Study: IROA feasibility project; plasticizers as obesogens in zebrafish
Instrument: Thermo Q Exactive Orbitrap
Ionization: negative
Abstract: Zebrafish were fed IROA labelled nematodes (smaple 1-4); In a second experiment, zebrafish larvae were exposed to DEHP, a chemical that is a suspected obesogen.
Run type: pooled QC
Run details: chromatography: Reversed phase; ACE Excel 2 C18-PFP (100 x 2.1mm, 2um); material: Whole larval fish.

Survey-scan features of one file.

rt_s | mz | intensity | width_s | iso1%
402 | 136.932 | 1.9e4 | 27 | -
403 | 89.076 | 3.6e4 | 2 | -
403 | 88.901 | 3.1e4 | 3 | -
403 | 264.091 | 8.0e4 | 2 | 13
403 | 153.030 | 6.8e4 | 77 | -
403 | 126.019 | 5.6e4 | 65 | -
403 | 159.041 | 3.4e4 | 67 | -
403 | 92.007 | 7.5e4 | 36 | -
403 | 186.052 | 2.0e4 | 58 | -
403 | 272.052 | 1.7e4 | 25 | -
403 | 136.015 | 1.6e4 | 8 | -
403 | 201.051 | 1.5e4 | 7 | -
404 | 145.026 | 3.3e4 | 73 | -
404 | 143.046 | 6.2e4 | 80 | -
404 | 88.966 | 5.5e4 | 4 | -
405 | 173.056 | 2.2e4 | 64 | -
406 | 89.075 | 5.2e4 | 3 | -
406 | 92.007 | 6.9e4 | 4 | -
406 | 88.899 | 3.7e4 | 2 | -
406 | 92.025 | 1.1e5 | 2 | -
406 | 283.069 | 1.6e4 | 11 | -
407 | 372.902 | 1.8e4 | 16 | -
407 | 95.024 | 5.5e4 | 26 | -
408 | 92.025 | 1.2e5 | 8 | -
410 | 89.075 | 4.0e4 | 3 | -
410 | 371.078 | 1.8e4 | 2 | -
410 | 92.007 | 7.2e4 | 2 | -
410 | 110.024 | 5.1e4 | 79 | -
410 | 200.068 | 1.7e4 | 10 | -
410 | 265.057 | 1.6e4 | 41 | -
410 | 137.036 | 1.2e5 | 90 | -
411 | 214.047 | 1.6e4 | 50 | -
411 | 98.024 | 1.3e5 | 98 | -
411 | 182.057 | 4.3e4 | 77 | -
411 | 145.062 | 1.8e4 | 33 | -
412 | 238.877 | 1.5e4 | 6 | -
412 | 225.063 | 1.5e4 | 12 | -
412 | 136.015 | 1.5e4 | 6 | -
413 | 123.020 | 9.2e4 | 94 | -
413 | 198.894 | 1.8e4 | 20 | -
413 | 165.022 | 1.4e5 | 2 | 16
413 | 103.014 | 7.7e4 | 103 | -
413 | 95.024 | 6.1e4 | 6 | -
413 | 112.989 | 4.9e4 | 21 | -
413 | 128.035 | 3.5e4 | 87 | -
413 | 373.059 | 2.3e4 | 3 | -
413 | 130.051 | 1.6e4 | 24 | -
413 | 100.040 | 4.2e4 | 54 | -
413 | 304.994 | 3.0e4 | 2 | -
413 | 135.020 | 2.9e4 | 64 | -
413 | 239.041 | 2.3e4 | 4 | -
413 | 343.052 | 2.0e4 | 1 | -
413 | 117.001 | 1.9e4 | 2 | -
413 | 222.097 | 1.5e4 | 2 | -
413 | 261.005 | 4.1e4 | 2 | -
413 | 88.899 | 3.7e4 | 3 | -
413 | 178.977 | 3.5e4 | 106 | -
413 | 152.986 | 1.7e4 | 3 | -
414 | 89.075 | 5.0e4 | 3 | -
414 | 230.114 | 4.2e4 | 2 | -
414 | 146.046 | 2.6e4 | 68 | -
414 | 144.992 | 1.6e4 | 4 | -
414 | 89.024 | 3.5e4 | 117 | -
414 | 88.901 | 3.1e4 | 3 | -
415 | 253.058 | 1.6e4 | 30 | -
415 | 131.046 | 2.6e4 | 66 | -
415 | 154.026 | 1.7e4 | 67 | -
416 | 101.035 | 2.0e4 | 68 | -
416 | 92.007 | 7.1e4 | 3 | -
417 | 129.031 | 8.1e4 | 81 | -
417 | 156.041 | 3.5e4 | 65 | -
417 | 95.024 | 6.1e4 | 6 | -
417 | 112.015 | 2.0e4 | 52 | -
417 | 117.030 | 2.4e4 | 44 | -
418 | 210.052 | 2.9e4 | 45 | -
420 | 97.040 | 6.5e4 | 70 | -
420 | 168.041 | 4.7e4 | 72 | -
420 | 91.030 | 2.7e4 | 28 | -
421 | 89.011 | 2.0e4 | 2 | -
421 | 92.007 | 6.9e4 | 2 | 12
422 | 98.036 | 2.2e4 | 56 | -
422 | 184.036 | 2.3e4 | 58 | -
422 | 145.051 | 1.3e5 | 3 | 7
423 | 198.051 | 3.2e4 | 62 | -
423 | 170.057 | 3.0e4 | 71 | -
423 | 128.959 | 2.0e4 | 31 | -
423 | 89.074 | 2.7e4 | 1 | -
423 | 120.020 | 2.1e4 | 62 | -
423 | 167.046 | 2.0e4 | 53 | -
423 | 221.068 | 1.9e4 | 38 | -
424 | 180.041 | 6.1e4 | 69 | -
424 | 88.899 | 2.4e4 | 3 | -
424 | 185.057 | 2.2e4 | 52 | -
424 | 199.007 | 2.8e4 | 20 | -
425 | 112.989 | 4.8e4 | 13 | -
425 | 495.063 | 2.2e4 | 2 | -
426 | 129.056 | 1.5e4 | 9 | -
426 | 142.034 | 1.5e4 | 34 | -
427 | 135.031 | 1.7e4 | 15 | -
427 | 185.045 | 1.6e4 | 2 | -
427 | 107.025 | 1.1e5 | 90 | -
427 | 176.046 | 2.5e4 | 65 | -
427 | 212.067 | 1.5e4 | 39 | -
427 | 89.075 | 3.0e4 | 4 | -
428 | 92.007 | 7.1e4 | 5 | -
429 | 150.031 | 3.7e4 | 72 | -
429 | 91.030 | 2.4e4 | 16 | -
429 | 92.007 | 6.8e4 | 1 | -
429 | 162.031 | 1.9e4 | 45 | -
429 | 237.063 | 1.8e4 | 43 | -
430 | 105.046 | 1.6e4 | 18 | -
430 | 495.062 | 2.4e4 | 2 | -
430 | 181.992 | 1.8e4 | 3 | -
431 | 112.040 | 2.0e4 | 76 | -
431 | 127.996 | 1.8e4 | 18 | -
431 | 89.075 | 1.8e4 | 2 | -
432 | 88.966 | 3.0e4 | 6 | -
433 | 146.036 | 1.8e4 | 46 | -
434 | 112.979 | 1.5e4 | 8 | -
434 | 112.989 | 5.7e4 | 9 | -
435 | 219.893 | 2.2e4 | 31 | -
436 | 88.899 | 1.6e4 | 4 | -
436 | 92.025 | 9.5e4 | 3 | -
436 | 446.987 | 2.3e4 | 2 | -
436 | 407.025 | 8.5e4 | 2 | 15
436 | 379.002 | 6.4e4 | 2 | -
436 | 385.019 | 6.0e4 | 2 | 14
436 | 353.007 | 4.4e4 | 2 | -
436 | 191.020 | 4.2e4 | 2 | -
436 | 446.991 | 2.4e4 | 2 | -
436 | 256.962 | 2.4e4 | 2 | -
436 | 317.031 | 2.3e4 | 2 | -
436 | 191.057 | 2.3e4 | 55 | -
436 | 613.084 | 1.9e4 | 1 | -
436 | 218.988 | 1.9e4 | 2 | -
436 | 101.024 | 1.8e4 | 4 | -
436 | 154.998 | 1.6e4 | 2 | -
436 | 453.007 | 1.5e4 | 2 | -
437 | 95.025 | 6.1e4 | 21 | -
437 | 92.007 | 7.7e4 | 9 | -
437 | 123.056 | 2.2e4 | 51 | -
437 | 82.029 | 2.8e4 | 64 | -
439 | 189.983 | 2.9e4 | 3 | -
439 | 188.331 | 1.7e4 | 2 | -
439 | 246.945 | 1.6e4 | 3 | -
439 | 184.072 | 1.8e4 | 64 | -
440 | 372.902 | 1.9e4 | 23 | -
440 | 89.075 | 1.9e4 | 2 | -
441 | 407.025 | 1.4e5 | 2 | 14
441 | 160.842 | 7.9e4 | 2 | -
441 | 353.006 | 7.4e4 | 2 | 20
441 | 446.990 | 5.4e4 | 2 | 10
441 | 164.836 | 2.5e4 | 2 | -
441 | 170.834 | 2.3e4 | 2 | -
441 | 415.008 | 1.8e4 | 2 | -
441 | 170.960 | 1.7e4 | 2 | -
441 | 173.009 | 1.4e5 | 2 | 8
441 | 385.019 | 1.2e5 | 2 | 14
441 | 162.839 | 7.8e4 | 2 | -
441 | 613.086 | 7.7e4 | 2 | 28
441 | 92.007 | 7.6e4 | 11 | -
441 | 339.038 | 6.5e4 | 2 | -
441 | 191.020 | 5.0e4 | 2 | -
441 | 87.005 | 3.2e4 | 2 | -
441 | 635.068 | 2.3e4 | 1 | -
441 | 303.033 | 2.3e4 | 1 | -
441 | 293.033 | 2.1e4 | 1 | -
441 | 374.990 | 2.0e4 | 2 | -
441 | 629.055 | 1.9e4 | 1 | -
441 | 429.007 | 1.8e4 | 2 | -
441 | 348.968 | 1.7e4 | 2 | -
441 | 251.022 | 1.7e4 | 2 | -
441 | 514.977 | 1.7e4 | 2 | -
441 | 422.993 | 1.6e4 | 1 | -
441 | 427.000 | 1.6e4 | 2 | -
441 | 321.045 | 1.5e4 | 1 | -
441 | 168.836 | 1.5e4 | 2 | -
441 | 453.007 | 1.9e4 | 2 | -
441 | 125.900 | 5.6e4 | 12 | -
441 | 209.068 | 1.7e4 | 53 | -
441 | 127.897 | 1.5e4 | 8 | -
442 | 88.965 | 2.9e4 | 6 | -
442 | 91.030 | 2.3e4 | 4 | -
442 | 138.860 | 1.9e4 | 5 | -
442 | 182.921 | 2.3e4 | 15 | -
442 | 116.934 | 1.8e4 | 14 | -
442 | 123.902 | 8.5e4 | 15 | -
442 | 114.936 | 3.6e4 | 18 | -
442 | 89.075 | 2.7e4 | 2 | -
442 | 178.062 | 2.1e4 | 60 | -
443 | 89.010 | 2.7e4 | 3 | -
443 | 88.899 | 1.6e4 | 2 | -
443 | 92.025 | 9.2e4 | 15 | -
443 | 180.923 | 3.2e4 | 11 | -
443 | 138.067 | 1.7e4 | 37 | -
443 | 223.798 | 1.6e4 | 4 | -
443 | 136.863 | 1.2e5 | 15 | -
443 | 180.900 | 1.8e4 | 16 | -
444 | 227.041 | 5.0e4 | 2 | -
444 | 217.012 | 2.1e4 | 2 | -
444 | 197.999 | 1.5e4 | 3 | -
444 | 202.992 | 1.8e4 | 2 | -
445 | 112.015 | 1.6e4 | 21 | -
445 | 178.948 | 5.4e4 | 79 | -
445 | 166.924 | 5.4e4 | 75 | -
445 | 160.052 | 1.7e4 | 18 | -
446 | 95.025 | 5.3e4 | 6 | -
446 | 146.939 | 1.1e5 | 114 | -
447 | 446.906 | 1.5e4 | 15 | -
447 | 91.030 | 2.0e4 | 4 | -
447 | 177.023 | 1.5e4 | 2 | -
448 | 127.996 | 1.5e4 | 17 | -
448 | 88.967 | 1.7e4 | 4 | -
449 | 226.928 | 2.3e4 | 17 | -
449 | 243.946 | 1.5e4 | 16 | -
449 | 310.930 | 5.9e4 | 17 | -
449 | 231.932 | 2.0e4 | 75 | -
449 | 440.888 | 1.6e4 | 15 | -
450 | 175.959 | 8.6e4 | 81 | -
450 | 160.976 | 1.5e4 | 16 | -
450 | 316.946 | 2.4e4 | 16 | -
451 | 89.009 | 2.3e4 | 11 | -
451 | 176.952 | 1.8e4 | 17 | -
451 | 258.915 | 1.7e4 | 16 | -
451 | 92.007 | 6.8e4 | 3 | -
452 | 104.954 | 5.3e4 | 70 | -
452 | 176.960 | 3.7e4 | 74 | -
452 | 372.902 | 2.0e4 | 16 | -
452 | 130.965 | 1.7e4 | 16 | -
452 | 226.966 | 1.5e4 | 15 | -
452 | 232.915 | 2.6e4 | 16 | -
452 | 102.956 | 1.3e5 | 82 | -
452 | 140.986 | 5.1e4 | 61 | -
453 | 304.914 | 6.6e4 | 78 | -
453 | 112.989 | 5.5e4 | 17 | -
454 | 378.919 | 3.0e4 | 15 | -
454 | 102.949 | 1.8e4 | 64 | -
455 | 190.928 | 1.3e5 | 120 | -
455 | 107.044 | 1.7e4 | 36 | -
455 | 90.998 | 1.6e4 | 5 | -
455 | 164.957 | 7.0e4 | 104 | -
455 | 88.966 | 1.9e4 | 12 | -
456 | 158.979 | 9.4e4 | 80 | -
456 | 131.071 | 1.5e4 | 6 | -
457 | 248.960 | 7.5e4 | 68 | -
457 | 152.978 | 5.1e4 | 110 | -
457 | 129.976 | 3.5e4 | 17 | -
457 | 154.974 | 1.6e4 | 32 | -
457 | 119.947 | 2.7e4 | 11 | -
457 | 146.966 | 1.7e4 | 26 | -
458 | 112.999 | 1.0e5 | 179 | -
458 | 342.076 | 7.8e4 | 1 | -
458 | 91.030 | 2.7e4 | 10 | -
458 | 262.128 | 2.5e4 | 1 | -
458 | 157.062 | 1.9e4 | 62 | -
458 | 137.047 | 1.9e4 | 51 | -
458 | 157.051 | 1.8e4 | 3 | -
458 | 92.928 | 1.7e4 | 17 | -
458 | 140.047 | 8.3e4 | 80 | -
458 | 131.036 | 3.1e4 | 21 | -
458 | 253.111 | 2.6e4 | 2 | -
458 | 161.046 | 2.1e4 | 44 | -
458 | 89.010 | 1.9e4 | 8 | -
458 | 75.029 | 1.8e4 | 1 | -
458 | 151.063 | 1.5e4 | 11 | -
458 | 167.058 | 1.5e4 | 45 | -
458 | 148.051 | 6.6e4 | 78 | -
458 | 87.008 | 6.1e4 | 62 | -
458 | 434.184 | 3.8e4 | 2 | -
458 | 130.041 | 3.7e4 | 26 | -
458 | 503.180 | 3.5e4 | 1 | -
458 | 302.090 | 2.9e4 | 2 | -
458 | 501.168 | 2.5e4 | 1 | -
458 | 187.062 | 2.2e4 | 6 | -
458 | 201.077 | 2.1e4 | 2 | -
458 | 162.112 | 2.1e4 | 2 | -
458 | 199.007 | 1.9e4 | 1 | -
458 | 132.995 | 1.3e5 | 3 | -
458 | 92.025 | 8.6e4 | 21 | -
458 | 99.019 | 8.3e4 | 30 | -
458 | 295.049 | 6.9e4 | 3 | -
458 | 318.079 | 5.6e4 | 2 | -
458 | 497.160 | 4.9e4 | 2 | -
458 | 210.973 | 4.0e4 | 3 | -
458 | 273.083 | 3.9e4 | 3 | -
458 | 154.062 | 3.5e4 | 65 | -
458 | 459.184 | 3.0e4 | 2 | -
458 | 911.405 | 2.6e4 | 2 | -
458 | 184.991 | 2.5e4 | 3 | -
459 | 412.204 | 7.4e4 | 2 | -
459 | 672.302 | 5.3e4 | 2 | -
459 | 94.980 | 4.7e4 | 3 | -
459 | 259.121 | 4.5e4 | 2 | -
459 | 131.998 | 4.2e4 | 2 | -
459 | 304.077 | 4.1e4 | 2 | -
459 | 228.082 | 2.7e4 | 2 | -
459 | 263.121 | 2.1e4 | 2 | -
459 | 674.298 | 1.2e5 | 2 | 31
459 | 252.093 | 1.2e5 | 2 | -
459 | 432.173 | 9.2e4 | 2 | 34
459 | 312.095 | 9.0e4 | 2 | -
459 | 76.030 | 6.6e4 | 1 | -
459 | 417.205 | 5.7e4 | 2 | -
459 | 236.102 | 5.0e4 | 3 | -
459 | 673.303 | 4.6e4 | 2 | -
459 | 80.974 | 4.5e4 | 4 | -
459 | 75.030 | 4.0e4 | 1 | -
459 | 504.179 | 3.1e4 | 2 | -
459 | 222.097 | 2.7e4 | 2 | -
459 | 698.287 | 1.6e4 | 2 | -
459 | 682.314 | 1.0e5 | 2 | -
459 | 680.318 | 8.4e4 | 3 | 57
459 | 666.283 | 7.2e4 | 1 | 55
459 | 169.126 | 5.5e4 | 2 | -
459 | 163.063 | 5.4e4 | 63 | -
459 | 152.100 | 5.0e4 | 2 | -
459 | 191.020 | 4.3e4 | 2 | -
459 | 249.092 | 3.9e4 | 2 | -
459 | 197.092 | 2.6e4 | 1 | -
459 | 518.212 | 1.8e4 | 2 | -
459 | 903.394 | 1.7e4 | 2 | -
459 | 271.069 | 1.4e5 | 3 | -
459 | 213.788 | 9.0e4 | 2 | -
459 | 427.239 | 7.1e4 | 2 | -
459 | 326.060 | 4.2e4 | 2 | -
459 | 228.099 | 3.8e4 | 2 | -
459 | 671.287 | 1.7e4 | 2 | -
459 | 171.066 | 1.6e4 | 5 | -
459 | 214.446 | 1.2e5 | 2 | -
459 | 511.198 | 9.8e4 | 3 | 50
459 | 133.014 | 7.7e4 | 3 | -
459 | 121.030 | 7.7e4 | 3 | -
459 | 213.799 | 6.4e4 | 2 | -
459 | 155.046 | 6.0e4 | 10 | -
459 | 230.114 | 5.6e4 | 2 | -
459 | 206.409 | 4.6e4 | 2 | -
459 | 271.141 | 4.2e4 | 2 | -
459 | 90.992 | 3.8e4 | 11 | -
459 | 175.062 | 3.6e4 | 26 | -
459 | 467.201 | 3.0e4 | 2 | -
459 | 132.057 | 2.9e4 | 8 | -
459 | 690.271 | 1.5e4 | 2 | -
460 | 136.051 | 1.1e5 | 97 | -
460 | 116.035 | 1.1e5 | 108 | -
460 | 519.215 | 1.0e5 | 3 | -
460 | 127.051 | 1.0e5 | 74 | -
460 | 108.020 | 9.2e4 | 95 | -
460 | 326.096 | 8.8e4 | 3 | -
460 | 134.036 | 7.6e4 | 14 | -
460 | 97.040 | 7.2e4 | 30 | -
460 | 124.051 | 6.7e4 | 100 | -
460 | 95.025 | 6.3e4 | 16 | -
460 | 164.047 | 6.2e4 | 72 | -
460 | 110.036 | 6.1e4 | 116 | -
460 | 126.031 | 5.9e4 | 74 | -
460 | 121.041 | 5.6e4 | 15 | -
460 | 334.079 | 5.5e4 | 3 | -
460 | 96.009 | 5.1e4 | 26 | -
460 | 120.057 | 4.7e4 | 20 | -
460 | 119.025 | 4.4e4 | 1 | -
460 | 166.062 | 4.3e4 | 70 | -
460 | 431.250 | 4.0e4 | 2 | -
460 | 117.019 | 3.8e4 | 2 | -
460 | 139.051 | 3.7e4 | 82 | -
460 | 205.791 | 3.5e4 | 3 | -
460 | 124.028 | 3.5e4 | 16 | -
460 | 194.056 | 3.4e4 | 6 | -
460 | 179.057 | 3.2e4 | 1 | -
460 | 118.041 | 2.9e4 | 67 | -
460 | 138.067 | 2.8e4 | 1 | -
460 | 193.073 | 2.6e4 | 28 | -
460 | 150.067 | 2.6e4 | 67 | -
460 | 453.232 | 2.3e4 | 1 | -
460 | 112.051 | 2.2e4 | 4 | -
460 | 261.042 | 2.2e4 | 3 | -
460 | 92.007 | 9.0e4 | 7 | -
460 | 310.107 | 6.1e4 | 3 | -
460 | 688.339 | 5.5e4 | 3 | -
460 | 149.047 | 3.5e4 | 1 | -
460 | 121.052 | 2.9e4 | 7 | -
460 | 133.041 | 2.1e4 | 4 | -
460 | 196.072 | 2.1e4 | 2 | -
460 | 88.900 | 2.1e4 | 1 | -
460 | 151.051 | 2.0e4 | 20 | -
460 | 502.162 | 1.9e4 | 2 | -
460 | 200.068 | 1.9e4 | 1 | -
460 | 325.113 | 1.9e4 | 1 | -
460 | 177.042 | 1.8e4 | 1 | -
460 | 274.075 | 9.9e4 | 3 | -
460 | 284.111 | 2.6e4 | 3 | -
460 | 509.186 | 2.1e4 | 1 | -
460 | 343.074 | 3.7e4 | 2 | -
460 | 360.049 | 3.4e4 | 2 | -
460 | 284.096 | 3.2e4 | 2 | -
460 | 334.047 | 2.9e4 | 2 | -
460 | 388.067 | 2.4e4 | 4 | -
460 | 328.100 | 2.1e4 | 2 | -
460 | 333.041 | 2.0e4 | 2 | -
460 | 581.183 | 1.8e4 | 2 | -
460 | 161.082 | 1.8e4 | 3 | -
